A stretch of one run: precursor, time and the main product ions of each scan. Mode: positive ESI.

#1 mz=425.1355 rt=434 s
strong (>30%): 425.1344
medium (5-30%): 295.1912 345.1996 309.2166 294.1156 351.9510 323.2305 419.1157 203.1076 249.9499

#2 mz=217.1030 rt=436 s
strong (>30%): 217.1017
medium (5-30%): 115.9592 189.1680 179.9090 175.1414 137.0962 120.9539 176.9714 127.1288 169.1178

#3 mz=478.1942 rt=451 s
strong (>30%): 478.1960
medium (5-30%): 297.1198 298.1274 390.1779 318.1571 391.1821 450.2049 251.1221 460.1861 325.1175

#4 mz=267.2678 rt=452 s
strong (>30%): 213.2344 231.1281 130.1590 166.9584 111.1138 161.1315 157.1698 169.0997 212.0042 223.9980

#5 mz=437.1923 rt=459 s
strong (>30%): 437.1912
medium (5-30%): 390.4001 365.7759 400.0739 336.9705 383.0346 407.9182 173.0774 163.0243 141.9575

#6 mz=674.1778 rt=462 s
strong (>30%): 674.1813 632.1677 633.1740 573.1578
medium (5-30%): 631.1599 571.1469 574.1630 614.1755 672.1733 572.1432

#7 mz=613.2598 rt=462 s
strong (>30%): 557.1616
medium (5-30%): 555.1708 539.9996 558.1666 556.1907 249.1045 277.1122 351.9514 309.1819 389.9009

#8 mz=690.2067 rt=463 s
strong (>30%): 616.1736 650.1351
medium (5-30%): 614.1773 660.2011 640.1566 617.1817 588.1301 646.1292 690.2075 591.1844

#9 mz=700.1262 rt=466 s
strong (>30%): 672.1337 700.1276 690.1400 673.1319 654.1226
medium (5-30%): 691.1486 655.1249 616.1706 674.1629 644.0076

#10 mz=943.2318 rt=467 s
strong (>30%): 616.1757 617.1771
medium (5-30%): 618.1823 614.1823 616.3118 615.1844
weak (<5%): 107.9645 743.4633 638.4908 663.6161

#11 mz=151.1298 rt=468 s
strong (>30%): 135.1038 134.0957
medium (5-30%): 151.1302 136.1049 120.0800
weak (<5%): 137.1126 102.0427 110.9776 132.0058 108.9012

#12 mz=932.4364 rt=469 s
strong (>30%): 616.1752 617.1779
medium (5-30%): 618.1826 614.1763 615.1733
weak (<5%): 932.4282 634.1728 598.1730 691.7001 865.8063

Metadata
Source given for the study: mixed oral bacterial isolates
MS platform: maXis
Material: biofilm extract
Title: LCMS data from oral isolates during in vitro metabolism of sugar and lactate
